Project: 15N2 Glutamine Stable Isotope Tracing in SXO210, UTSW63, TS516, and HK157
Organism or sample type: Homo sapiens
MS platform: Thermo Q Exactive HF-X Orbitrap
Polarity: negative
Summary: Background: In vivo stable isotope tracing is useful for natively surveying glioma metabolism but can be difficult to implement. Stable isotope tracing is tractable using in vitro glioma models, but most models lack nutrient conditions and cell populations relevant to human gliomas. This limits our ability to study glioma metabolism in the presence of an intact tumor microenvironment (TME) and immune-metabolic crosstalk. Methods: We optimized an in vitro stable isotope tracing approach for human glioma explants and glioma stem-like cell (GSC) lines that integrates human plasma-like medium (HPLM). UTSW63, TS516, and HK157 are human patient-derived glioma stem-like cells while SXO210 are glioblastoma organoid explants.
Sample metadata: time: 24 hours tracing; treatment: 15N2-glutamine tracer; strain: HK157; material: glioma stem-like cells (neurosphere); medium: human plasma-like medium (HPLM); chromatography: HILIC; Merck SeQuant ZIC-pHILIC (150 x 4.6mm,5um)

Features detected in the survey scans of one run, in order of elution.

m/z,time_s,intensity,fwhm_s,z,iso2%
294.831,730,4.1e4,13,-,-
178.903,730,3.6e4,14,-,-
278.982,731,1.5e5,26,-,-
274.880,731,1.4e5,28,-,-
286.917,731,8.3e4,131,-,-
236.888,731,5.4e4,28,-,-
138.910,731,5.3e4,26,-,-
192.911,733,6.0e5,40,-,-
350.861,733,2.7e5,44,1,-
116.905,733,2.2e5,18,-,-
194.857,733,1.5e5,15,-,-
194.902,733,1.2e5,18,-,-
384.960,733,9.2e4,20,-,-
194.921,733,3.7e4,26,-,-
116.937,733,3.6e4,12,-,-
134.895,735,7.3e5,14,-,-
118.927,735,3.1e5,23,-,-
116.952,736,2.0e5,15,-,-
194.956,736,1.7e5,36,-,-
116.931,736,9.8e4,14,-,-
216.854,736,7.9e4,15,-,-
194.912,736,7.6e4,8,-,-
176.895,736,7.2e4,21,-,-
386.978,736,4.6e4,25,-,-
220.914,736,4.5e4,21,-,-
101.080,736,3.6e4,66,-,-
194.855,737,1.4e5,6,-,-
76.970,737,1.2e5,62,-,-
99.926,737,1.1e5,12,-,-
144.975,737,6.0e4,372,-,-
168.994,737,5.8e4,8,-,-
178.973,737,5.2e4,46,-,-
132.900,737,4.5e4,21,-,-
280.958,737,3.6e4,39,-,-
119.059,739,4.6e4,19,-,-
145.062,740,4.2e4,16,-,-
352.858,740,3.7e4,29,-,-
156.991,742,6.9e5,25,1,-
94.993,742,2.8e5,30,-,-
274.888,742,4.8e4,33,-,-
187.098,742,3.8e4,21,-,-
72.993,745,1.6e5,131,-,-
263.013,745,5.8e4,46,-,-
114.934,746,2.7e5,8,-,-
112.937,746,7.1e4,8,-,-
126.905,748,4.2e4,21,-,-
168.994,749,5.9e4,39,-,-
270.935,749,3.5e4,68,-,-
119.059,750,5.2e4,16,-,-
141.048,750,4.9e4,30,-,-
73.041,750,3.6e4,37,-,-
588.818,751,4.2e4,40,-,-
168.985,752,8.7e4,20,-,-
96.977,753,4.7e4,26,-,-
168.948,755,1.2e5,8,-,-
200.912,756,3.5e4,18,-,-
156.991,757,6.8e5,6,-,-
99.009,757,5.0e4,35,-,-
185.155,757,3.5e4,26,-,-
87.045,758,4.1e5,5,-,-
94.993,758,3.0e5,12,-,-
168.995,758,4.8e4,7,-,-
116.952,759,6.7e4,20,-,-
169.030,760,1.2e5,15,-,-
385.112,760,7.6e4,35,-,-
156.991,762,6.3e5,12,-,-
230.045,762,4.1e4,29,-,-
372.878,762,3.5e4,20,-,-
101.042,763,3.7e4,130,-,-
384.986,765,5.9e4,64,-,-
146.046,766,5.7e4,15,-,-
191.024,766,4.3e4,7,-,-
156.994,766,4.0e4,190,-,-
204.005,767,6.2e5,15,1,-
117.009,767,1.2e5,15,-,-
160.015,769,4.3e5,18,1,-
208.065,769,8.0e4,115,-,-
483.986,769,7.8e4,12,-,-
132.030,769,6.8e4,30,-,-
424.037,769,6.1e4,9,-,-
390.889,769,5.0e4,34,-,-
499.960,769,5.0e4,10,-,-
535.997,769,4.8e4,10,-,-
172.062,769,4.8e4,12,-,-
477.965,769,4.7e4,6,-,-
116.983,769,3.8e4,30,-,-
342.045,770,8.1e5,12,1,-
110.025,770,6.7e5,8,-,-
358.019,770,3.5e5,12,1,9
364.027,770,2.5e5,12,1,-
380.001,770,2.3e5,12,1,-
111.009,770,2.3e5,14,-,-
284.041,770,1.9e5,8,1,-
343.995,770,1.8e5,15,-,-
159.528,770,1.7e5,9,-,-
216.051,770,1.2e5,10,-,-
196.062,770,1.2e5,9,-,-
419.988,770,1.1e5,7,-,-
440.009,770,1.0e5,12,-,-
168.985,770,8.0e4,27,-,-
499.947,770,6.1e4,12,-,-
395.974,770,6.0e4,14,-,-
483.973,770,5.7e4,13,-,-
366.003,770,5.2e4,9,-,-
414.889,770,3.7e4,43,-,-
362.031,770,3.5e4,9,-,-
388.892,771,2.6e5,161,-,-
386.008,771,1.3e5,12,-,-
484.880,771,8.6e4,14,1,-
417.957,771,6.8e4,10,-,-
149.009,771,6.3e4,10,-,-
468.012,771,5.5e4,9,-,-
361.008,771,5.3e4,18,-,-
140.987,771,3.7e4,21,-,-
199.134,771,3.5e4,5,-,-
401.983,772,1.7e5,12,-,-
142.930,772,9.5e4,46,-,-
461.991,772,6.2e4,12,-,-
294.994,772,5.0e4,13,-,-
319.955,772,3.7e4,9,-,-
72.009,772,3.5e4,41,-,-
164.012,773,5.1e4,41,-,-
195.906,774,6.1e5,40,-,-
99.006,774,5.3e5,46,-,-
145.098,774,5.3e5,11,-,-
209.934,774,5.8e4,35,-,-
432.899,774,4.5e4,132,-,-
119.037,774,4.5e4,18,-,-
136.015,776,7.5e5,34,-,-
286.912,776,1.1e5,126,-,-
227.101,777,1.9e5,20,-,-
110.940,777,1.1e5,33,-,-
224.837,777,6.7e4,22,-,-
203.057,777,4.9e4,23,-,-
96.977,777,4.4e4,89,-,-
241.218,777,4.2e4,341,-,-
384.986,778,5.9e4,60,-,-
288.909,778,5.2e4,67,-,-
362.907,778,3.6e4,40,-,-
280.958,779,3.9e4,98,-,-
136.943,780,1.7e5,37,-,-
325.162,780,5.8e4,21,-,-
116.905,780,4.6e4,78,-,-
384.960,781,8.4e4,13,-,-
292.892,781,5.6e4,44,-,-
146.102,781,4.0e4,19,-,-
234.922,783,3.7e4,53,-,-
211.939,784,4.9e4,48,-,-
227.913,784,4.1e4,39,-,-
174.962,784,3.5e4,55,-,-
119.011,785,4.9e4,48,-,-
184.938,785,3.9e4,86,-,-
73.018,785,3.6e4,77,-,-
168.985,786,8.4e4,19,-,-
116.952,786,4.3e4,16,-,-
119.059,786,4.3e4,19,-,-
141.048,788,4.2e4,28,-,-
486.869,788,3.8e4,15,-,-
168.986,791,6.9e4,14,-,-
371.881,791,6.0e4,102,-,-
160.999,791,4.3e4,14,-,-
456.858,791,4.2e4,42,-,-
115.004,791,3.6e4,61,-,-
99.006,793,4.4e5,9,-,-
217.030,793,2.1e5,9,-,-
510.877,793,5.9e4,75,-,-
156.944,794,3.7e4,28,-,-
76.970,795,9.2e4,7,-,-
452.885,795,4.8e4,81,-,-
156.991,797,6.7e5,14,-,-
384.960,799,7.4e4,13,-,-
242.052,799,4.4e4,104,-,-
132.982,800,3.6e4,118,-,-
194.956,801,4.3e4,64,-,-
73.041,801,3.5e4,77,-,-
217.030,802,2.3e5,13,-,-
119.037,802,4.5e4,18,-,-
389.892,804,6.5e4,130,-,-
71.014,805,7.2e4,71,-,-
384.958,806,4.1e4,30,-,-
370.882,807,2.4e5,174,-,-
255.108,807,1.2e5,21,-,-
169.031,807,1.2e5,48,-,-
168.994,807,5.9e4,46,-,-
396.889,807,5.8e4,98,-,-
194.910,807,5.4e4,42,-,-
119.060,807,4.6e4,8,-,-
372.879,807,4.4e4,36,-,-
178.973,807,4.3e4,26,-,-
103.040,807,3.9e4,136,-,-
352.925,808,1.4e5,141,-,-
168.949,808,1.2e5,12,-,-
384.834,808,7.3e4,62,-,-
494.866,808,4.6e4,144,-,-
119.011,808,4.4e4,28,-,-
116.905,808,3.8e4,76,-,-
194.856,808,3.6e4,50,-,-
173.104,809,5.5e5,21,1,-
470.895,809,9.8e4,145,-,-
224.836,809,6.3e4,12,-,-
